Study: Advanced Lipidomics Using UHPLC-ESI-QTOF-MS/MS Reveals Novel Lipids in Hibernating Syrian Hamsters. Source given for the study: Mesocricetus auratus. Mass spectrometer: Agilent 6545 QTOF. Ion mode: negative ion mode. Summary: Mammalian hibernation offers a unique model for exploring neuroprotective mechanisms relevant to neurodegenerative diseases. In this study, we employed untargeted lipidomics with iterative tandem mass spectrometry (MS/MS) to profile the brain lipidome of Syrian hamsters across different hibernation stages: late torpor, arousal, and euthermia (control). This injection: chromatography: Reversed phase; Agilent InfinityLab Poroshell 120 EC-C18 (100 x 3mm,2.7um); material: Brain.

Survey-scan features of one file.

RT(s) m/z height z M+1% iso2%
749 740.676 2.6e3 1 49 17
749 885.703 2.0e3 1 52 21
749 648.629 1.2e3 1 63 -
749 798.639 1.0e3 1 67 -
749 794.656 1.0e3 1 30 -
749 743.651 8.8e2 - - -
749 892.699 7.1e2 1 84 -
749 605.021 5.9e2 - - -
750 859.687 2.5e3 1 50 -
750 862.662 1.1e3 1 51 -
750 835.643 7.5e2 1 62 66
750 774.663 5.8e2 - - -
751 828.647 7.5e2 1 60 -
751 732.983 6.2e2 - - -
752 829.584 2.1e3 - - -
752 1114.801 7.8e2 1 92 34
752 509.020 5.9e2 - - -
752 551.027 1.4e3 - - -
752 521.274 9.6e2 - - -
752 389.275 1.0e3 - - -
753 983.786 2.6e3 1 46 -
753 240.969 9.9e2 - - -
753 1008.799 1.8e3 1 78 -
753 1064.786 9.4e2 1 54 -
753 99.023 8.9e2 - - -
754 1040.804 1.9e3 1 69 -
754 443.258 6.5e2 - - -
754 257.239 1.6e3 - - -
754 749.630 7.2e2 - - -
755 930.715 9.0e2 - - -
755 750.633 6.3e2 - - -
755 719.591 9.9e2 - - -
755 1042.813 6.2e2 - - -
755 697.598 7.9e2 - - -
755 455.278 1.7e3 - - -
755 482.298 1.1e3 - - -
756 723.614 2.2e3 1 50 -
756 736.680 6.2e2 - - -
756 205.159 5.9e2 - - -
756 61.989 3.6e3 - - -
